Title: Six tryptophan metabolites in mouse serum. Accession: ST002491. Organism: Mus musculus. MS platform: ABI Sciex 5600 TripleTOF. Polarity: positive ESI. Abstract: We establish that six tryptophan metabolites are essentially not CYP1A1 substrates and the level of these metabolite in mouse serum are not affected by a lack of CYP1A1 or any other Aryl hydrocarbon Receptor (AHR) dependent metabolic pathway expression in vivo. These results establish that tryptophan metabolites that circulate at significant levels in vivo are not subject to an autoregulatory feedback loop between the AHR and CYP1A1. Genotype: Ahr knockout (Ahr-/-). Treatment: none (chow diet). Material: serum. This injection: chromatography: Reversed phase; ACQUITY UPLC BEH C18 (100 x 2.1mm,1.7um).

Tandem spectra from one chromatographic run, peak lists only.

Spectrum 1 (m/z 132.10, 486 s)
{55.9319, 162}; {56.9355, 36}; {62.9263, 13}; {71.9297, 150}; {72.9344, 486}; {73.9363, 189}; {89.9435, 212}; {90.9026, 1000}; {90.9387, 61}; {113.9601, 119}; {118.9075, 35}

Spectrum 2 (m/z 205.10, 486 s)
{65.0382, 141}; {115.0497, 188}; {130.0614, 1000}; {130.9241, 401}; {141.0598, 312}; {143.0728, 210}; {187.1101, 480}

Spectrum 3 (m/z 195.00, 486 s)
{121.0657, 376}; {130.9620, 294}; {136.0442, 399}; {149.0639, 940}; {150.9579, 105}; {163.0731, 1000}; {177.0832, 114}

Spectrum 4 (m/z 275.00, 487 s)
{55.9324, 66}; {130.0702, 1000}; {132.0757, 101}; {188.0651, 240}; {200.8681, 249}

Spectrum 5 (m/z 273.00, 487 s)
{79.0528, 139}; {81.0711, 282}; {90.9003, 224}; {109.0636, 245}; {169.0826, 102}; {169.0918, 204}; {237.1622, 241}; {255.0214, 375}; {255.0609, 250}; {255.1522, 1000}

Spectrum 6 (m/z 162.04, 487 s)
{63.0238, 51}; {70.0642, 117}; {73.0277, 1000}; {116.0700, 692}; {144.0665, 26}

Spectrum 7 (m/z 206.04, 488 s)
{206.1221, 1000}

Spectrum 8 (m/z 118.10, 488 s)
{55.0549, 17}; {55.9330, 284}; {56.0502, 18}; {58.0647, 1000}; {59.0725, 300}; {59.9296, 27}; {71.9293, 323}; {72.9359, 999}; {76.9329, 41}; {89.9392, 180}

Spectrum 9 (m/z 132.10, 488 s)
{55.9344, 95}; {56.9355, 47}; {62.9279, 200}; {62.9344, 33}; {71.9290, 181}; {72.9352, 551}; {73.9378, 519}; {86.0951, 19}; {89.9411, 370}; {90.9027, 1000}; {90.9414, 240}; {113.9627, 321}

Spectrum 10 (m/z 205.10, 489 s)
{93.0680, 509}; {117.0661, 1000}; {118.0613, 574}; {132.0782, 303}; {145.0670, 318}; {146.0556, 160}; {149.0234, 733}; {159.0821, 167}; {187.0676, 361}; {188.0690, 905}

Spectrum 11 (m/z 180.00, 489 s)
{120.9511, 1000}

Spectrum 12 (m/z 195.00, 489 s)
{108.0547, 444}; {115.0565, 153}; {121.0660, 783}; {135.1267, 496}; {152.0582, 527}; {163.0695, 1000}; {163.0753, 909}; {165.0705, 732}

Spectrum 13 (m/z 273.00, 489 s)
{91.0511, 176}; {155.9852, 692}; {169.0807, 961}; {183.0448, 1000}; {255.1679, 886}

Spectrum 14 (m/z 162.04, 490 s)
{58.9500, 14}; {70.0631, 180}; {73.0277, 1000}; {116.0700, 430}; {134.0638, 65}; {144.0680, 67}

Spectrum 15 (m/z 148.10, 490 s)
{61.9275, 1000}

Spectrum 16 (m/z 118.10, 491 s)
{55.9340, 290}; {56.0501, 17}; {56.9413, 17}; {58.0642, 1000}; {59.0737, 283}; {71.9275, 306}; {72.9372, 879}; {76.9295, 124}; {89.9389, 157}

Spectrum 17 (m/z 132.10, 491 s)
{55.9330, 356}; {56.9342, 240}; {62.9264, 126}; {62.9341, 95}; {71.9308, 337}; {72.9360, 787}; {73.9364, 608}; {89.9405, 266}; {90.9028, 1000}; {90.9375, 151}; {90.9416, 189}; {103.9556, 283}; {113.9530, 170}

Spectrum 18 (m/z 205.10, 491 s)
{91.0517, 64}; {91.0598, 254}; {146.0520, 81}; {147.0851, 323}; {149.0262, 1000}; {171.9495, 87}; {205.0961, 95}

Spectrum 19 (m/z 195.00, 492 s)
{91.0557, 312}; {93.0683, 632}; {121.0622, 991}; {135.0404, 951}; {135.0757, 571}; {149.0983, 1000}; {163.0372, 209}; {163.0745, 941}

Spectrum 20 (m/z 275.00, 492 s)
{130.0625, 1000}; {144.0409, 451}; {169.0549, 326}; {170.0520, 163}; {183.0885, 848}; {197.1115, 528}; {201.0970, 533}; {229.1006, 569}; {233.8553, 192}

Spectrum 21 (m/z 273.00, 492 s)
{157.0906, 325}; {164.8718, 1000}; {255.1102, 829}

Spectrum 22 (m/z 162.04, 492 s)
{55.9377, 46}; {57.9380, 31}; {70.0652, 129}; {72.9339, 26}; {73.0277, 1000}; {82.0138, 55}; {91.0546, 39}; {98.9600, 41}; {116.0678, 452}; {117.0677, 44}; {146.0949, 25}

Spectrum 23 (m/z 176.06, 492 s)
{176.1069, 1000}; {176.1491, 250}

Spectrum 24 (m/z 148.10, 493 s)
{77.0409, 1000}

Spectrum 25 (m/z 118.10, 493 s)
{55.9333, 235}; {56.0492, 17}; {56.9478, 52}; {58.0655, 1000}; {59.0727, 245}; {59.9307, 62}; {61.9327, 27}; {71.9294, 191}; {72.9372, 946}; {76.9334, 40}; {89.9405, 271}

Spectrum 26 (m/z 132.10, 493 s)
{55.9327, 193}; {62.9288, 646}; {62.9376, 123}; {62.9813, 123}; {67.0526, 169}; {71.9274, 460}; {72.9365, 668}; {73.9539, 133}; {88.0103, 218}; {89.9443, 515}; {90.9029, 1000}; {90.9095, 148}; {90.9394, 345}; {113.9549, 662}

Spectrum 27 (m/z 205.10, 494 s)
{65.0371, 337}; {91.0512, 200}; {93.0651, 202}; {143.0695, 1000}; {187.0793, 572}; {188.0778, 287}

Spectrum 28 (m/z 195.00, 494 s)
{59.0711, 109}; {79.0579, 316}; {119.0893, 155}; {121.0650, 353}; {136.0452, 332}; {149.0778, 782}; {163.0731, 1000}

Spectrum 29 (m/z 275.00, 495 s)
{130.0663, 565}; {133.1022, 1000}

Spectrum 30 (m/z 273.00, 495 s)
{55.0539, 107}; {95.0893, 141}; {123.0810, 1000}; {137.9696, 169}; {141.0917, 257}; {151.0734, 177}; {151.0820, 89}; {169.0900, 375}; {255.0272, 230}; {255.1534, 230}

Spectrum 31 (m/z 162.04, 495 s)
{70.0636, 197}; {73.0275, 1000}; {93.0460, 18}; {116.0714, 425}; {144.0750, 66}

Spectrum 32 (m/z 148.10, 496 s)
{106.9709, 1000}

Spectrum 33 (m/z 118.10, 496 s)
{55.0539, 14}; {55.9350, 149}; {55.9408, 22}; {56.0513, 36}; {58.0653, 1000}; {59.0733, 244}; {59.9299, 26}; {71.9295, 329}; {72.9374, 895}; {76.9313, 43}; {89.9402, 183}

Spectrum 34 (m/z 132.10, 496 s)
{55.9336, 117}; {62.9282, 216}; {62.9841, 81}; {71.9267, 296}; {72.9322, 502}; {73.9369, 268}; {86.0971, 48}; {89.9387, 146}; {90.9027, 1000}; {90.9400, 299}; {113.9544, 123}

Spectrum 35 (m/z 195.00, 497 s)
{77.0403, 382}; {91.0512, 277}; {93.0732, 140}; {105.0662, 149}; {120.0547, 53}; {121.0643, 558}; {125.0755, 162}; {135.0779, 365}; {149.0952, 266}; {149.1045, 177}; {152.0586, 238}; {163.0785, 1000}; {165.0745, 186}; {167.1043, 313}

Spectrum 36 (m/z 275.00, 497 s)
{189.1303, 233}; {212.1576, 989}; {217.0833, 1000}

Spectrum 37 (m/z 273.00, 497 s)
{69.0701, 130}; {140.9886, 372}; {254.8692, 1000}

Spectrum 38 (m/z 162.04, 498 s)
{57.9378, 43}; {70.0628, 159}; {73.0279, 1000}; {116.0692, 446}; {146.0904, 46}

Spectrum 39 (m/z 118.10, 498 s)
{55.9338, 221}; {57.9341, 30}; {58.0646, 1000}; {59.0736, 299}; {59.9296, 54}; {61.9264, 39}; {71.9278, 316}; {72.9367, 888}; {89.9398, 231}; {100.9319, 10}

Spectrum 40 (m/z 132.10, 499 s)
{55.9360, 121}; {56.9339, 102}; {58.0652, 83}; {62.9277, 258}; {62.9380, 43}; {71.9292, 445}; {72.9351, 927}; {73.9386, 577}; {89.9408, 282}; {90.9033, 1000}; {90.9305, 52}; {90.9395, 117}; {103.9542, 110}; {104.0478, 55}

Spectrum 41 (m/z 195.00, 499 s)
{69.0360, 34}; {77.0395, 107}; {91.0548, 58}; {108.0505, 168}; {120.0581, 133}; {121.0629, 316}; {135.0807, 423}; {149.0944, 1000}; {163.0757, 620}

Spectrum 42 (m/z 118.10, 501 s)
{55.9335, 220}; {56.9425, 45}; {58.0651, 1000}; {59.0726, 237}; {59.9297, 32}; {71.9290, 376}; {72.9364, 944}; {76.9279, 61}; {89.9414, 288}

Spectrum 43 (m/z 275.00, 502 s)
{200.8649, 1000}

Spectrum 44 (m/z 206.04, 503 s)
{206.0985, 1000}

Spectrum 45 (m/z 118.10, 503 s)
{55.9341, 348}; {56.9434, 90}; {57.9389, 40}; {58.0645, 985}; {59.0735, 341}; {59.9296, 71}; {61.9278, 69}; {71.9297, 356}; {72.9370, 1000}; {76.9263, 50}; {89.9389, 224}; {100.9314, 23}; {100.9420, 34}

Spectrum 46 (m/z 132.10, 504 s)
{55.0539, 84}; {55.9324, 63}; {55.9369, 21}; {62.9278, 237}; {71.9292, 378}; {72.9300, 195}; {72.9366, 485}; {73.9356, 417}; {89.9387, 107}; {90.9026, 1000}; {90.9401, 323}; {90.9769, 121}; {103.9541, 172}; {113.9582, 75}

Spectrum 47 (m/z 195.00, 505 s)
{69.0689, 151}; {77.0403, 798}; {107.0476, 188}; {108.0460, 567}; {121.0676, 1000}; {138.0916, 214}; {151.1107, 224}; {163.0709, 929}

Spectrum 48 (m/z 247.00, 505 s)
{143.0763, 1000}; {159.0867, 527}; {201.0984, 593}; {210.8747, 607}; {225.9732, 314}; {229.1160, 949}; {229.1459, 949}

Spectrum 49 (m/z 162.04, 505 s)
{69.9367, 41}; {70.0649, 145}; {73.0270, 1000}; {91.0547, 71}; {116.0587, 160}; {116.0700, 348}; {144.0733, 178}

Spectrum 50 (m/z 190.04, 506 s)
{148.9079, 1000}

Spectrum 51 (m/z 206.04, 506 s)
{132.9011, 456}; {160.0959, 1000}

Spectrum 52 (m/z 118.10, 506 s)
{55.9330, 170}; {56.9423, 16}; {56.9658, 16}; {58.0646, 1000}; {59.0719, 162}; {71.9291, 342}; {72.0770, 53}; {72.9365, 590}; {76.9336, 45}; {89.9400, 229}; {91.0544, 20}

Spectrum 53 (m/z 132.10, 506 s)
{55.9342, 130}; {56.9344, 56}; {62.9283, 199}; {71.9273, 148}; {72.9328, 562}; {73.9374, 260}; {89.9370, 106}; {90.9021, 1000}; {90.9420, 119}; {113.9485, 53}

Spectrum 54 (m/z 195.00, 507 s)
{55.0553, 52}; {79.0528, 125}; {105.0329, 217}; {109.9898, 222}; {111.9810, 224}; {119.0137, 154}; {133.1005, 163}; {136.0452, 123}; {138.0964, 83}; {139.1018, 666}; {150.1041, 86}; {163.0773, 1000}; {177.0942, 141}

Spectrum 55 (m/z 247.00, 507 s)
{124.0868, 711}; {157.0846, 1000}; {229.1416, 241}

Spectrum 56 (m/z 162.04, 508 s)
{55.9346, 181}; {73.0280, 1000}; {99.9671, 69}; {116.0691, 301}; {116.0785, 199}; {144.0732, 28}

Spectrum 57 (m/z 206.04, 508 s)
{73.0274, 760}; {160.0913, 1000}

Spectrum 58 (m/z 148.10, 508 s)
{77.0401, 1000}

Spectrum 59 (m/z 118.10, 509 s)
{55.9331, 196}; {56.9424, 12}; {58.0646, 1000}; {59.0724, 154}; {59.9288, 53}; {71.9283, 260}; {72.0801, 33}; {72.9364, 692}; {76.9287, 27}; {89.9398, 234}

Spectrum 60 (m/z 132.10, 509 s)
{55.9348, 178}; {62.9288, 313}; {71.9273, 289}; {72.9359, 541}; {73.9357, 459}; {86.0983, 46}; {89.9405, 556}; {90.9018, 1000}; {90.9383, 382}; {113.9599, 174}; {114.9659, 40}

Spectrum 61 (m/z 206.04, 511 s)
{73.0277, 1000}; {118.0618, 509}; {160.0977, 790}

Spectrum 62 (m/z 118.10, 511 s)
{55.9338, 278}; {56.9435, 23}; {58.0634, 1000}; {59.0720, 340}; {59.9302, 13}; {71.9286, 346}; {72.9365, 704}; {76.9329, 55}; {89.9387, 191}

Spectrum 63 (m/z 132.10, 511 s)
{55.9337, 126}; {62.9291, 355}; {71.9311, 233}; {72.9341, 1000}; {73.9362, 880}; {89.9374, 80}; {89.9508, 160}; {90.9020, 959}; {90.9421, 604}; {103.9525, 65}; {113.9570, 542}

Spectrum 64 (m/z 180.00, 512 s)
{134.0983, 1000}; {138.9645, 339}

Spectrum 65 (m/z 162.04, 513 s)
{53.0377, 73}; {70.0628, 169}; {70.0731, 63}; {73.0280, 1000}; {116.0690, 291}; {119.0315, 83}; {126.0609, 85}

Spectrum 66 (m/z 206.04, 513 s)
{73.0264, 354}; {146.0514, 1000}; {165.0397, 532}

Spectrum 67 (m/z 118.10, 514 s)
{55.9334, 79}; {56.0493, 19}; {58.0639, 1000}; {59.0734, 271}; {59.9295, 20}; {71.9283, 238}; {72.9371, 612}; {76.9337, 30}; {89.9378, 217}

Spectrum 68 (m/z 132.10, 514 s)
{55.9328, 143}; {56.9371, 63}; {62.9280, 312}; {71.9303, 483}; {72.9345, 729}; {73.9379, 667}; {89.9391, 177}; {90.8999, 1000}; {90.9764, 79}; {103.9556, 211}; {113.9564, 199}

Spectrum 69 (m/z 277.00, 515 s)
{130.0614, 1000}

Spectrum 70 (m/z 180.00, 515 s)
{108.0811, 1000}

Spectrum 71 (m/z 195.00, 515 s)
{69.0700, 647}; {79.0510, 692}; {81.0680, 701}; {95.0445, 759}; {121.1041, 857}; {165.0733, 1000}; {167.1053, 335}; {177.0908, 345}

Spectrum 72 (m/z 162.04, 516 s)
{70.0665, 237}; {72.0434, 69}; {73.0277, 1000}; {116.0672, 306}; {116.0771, 119}

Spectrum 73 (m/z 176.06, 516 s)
{130.0619, 1000}

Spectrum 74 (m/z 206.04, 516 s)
{73.0267, 51}; {115.0546, 383}; {118.0637, 485}; {132.0784, 274}; {145.0470, 394}; {146.0583, 647}; {160.0804, 226}; {188.0673, 1000}

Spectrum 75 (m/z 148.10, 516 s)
{102.9491, 1000}

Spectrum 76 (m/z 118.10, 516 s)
{55.9331, 105}; {58.0643, 1000}; {59.0728, 235}; {59.9313, 47}; {71.9281, 173}; {72.9378, 408}; {89.9386, 223}; {116.0577, 14}

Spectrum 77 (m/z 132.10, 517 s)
{55.9348, 367}; {62.9281, 535}; {71.9294, 780}; {72.9347, 1000}; {73.9378, 791}; {78.0468, 813}; {79.0470, 327}; {89.9397, 989}; {103.9598, 250}; {105.0580, 251}; {117.0582, 265}

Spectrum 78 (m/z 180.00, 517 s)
{139.0008, 1000}

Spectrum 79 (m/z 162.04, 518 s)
{56.9395, 55}; {70.0641, 122}; {70.0728, 61}; {72.9332, 31}; {73.0281, 1000}; {73.0361, 250}; {97.9679, 108}; {116.0698, 596}

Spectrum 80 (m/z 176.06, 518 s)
{176.0821, 1000}; {176.1045, 1000}

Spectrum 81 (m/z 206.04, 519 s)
{145.0470, 544}; {160.0752, 1000}; {160.0999, 571}

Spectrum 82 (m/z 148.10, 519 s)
{61.9290, 1000}

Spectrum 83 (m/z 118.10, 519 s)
{55.9307, 20}; {55.9343, 71}; {56.0509, 30}; {58.0652, 1000}; {59.0729, 347}; {71.9295, 230}; {72.9351, 303}; {89.9402, 149}

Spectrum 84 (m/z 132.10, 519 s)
{62.9284, 830}; {72.9338, 1000}; {72.9422, 250}; {90.9478, 419}

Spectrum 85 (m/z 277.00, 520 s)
{235.1758, 1000}

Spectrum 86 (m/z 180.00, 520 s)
{95.0152, 1000}

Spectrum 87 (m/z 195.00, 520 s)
{77.0367, 798}; {93.0769, 195}; {121.0311, 1000}; {149.0558, 493}; {163.0723, 129}; {163.0806, 516}; {167.0756, 653}; {177.0884, 672}

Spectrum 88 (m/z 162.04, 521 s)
{70.0656, 197}; {73.0285, 1000}; {98.9630, 39}; {116.0713, 503}; {144.0648, 165}

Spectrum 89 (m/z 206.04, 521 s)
{132.0461, 182}; {145.0535, 1000}; {160.0957, 150}; {188.0744, 325}; {188.1073, 651}

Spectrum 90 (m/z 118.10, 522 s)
{55.0551, 15}; {55.9350, 244}; {56.9395, 16}; {58.0653, 1000}; {59.0724, 178}; {59.0800, 36}; {59.9295, 32}; {71.9296, 302}; {72.9373, 934}; {76.9306, 50}; {89.9390, 219}; {89.9451, 29}; {91.0568, 30}

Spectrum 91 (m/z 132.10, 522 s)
{55.9352, 261}; {56.9360, 38}; {62.9290, 523}; {71.9301, 384}; {72.9307, 257}; {72.9379, 390}; {73.9381, 409}; {89.9375, 189}; {89.9423, 221}; {90.9027, 1000}; {90.9353, 95}; {102.9561, 34}; {132.0997, 77}
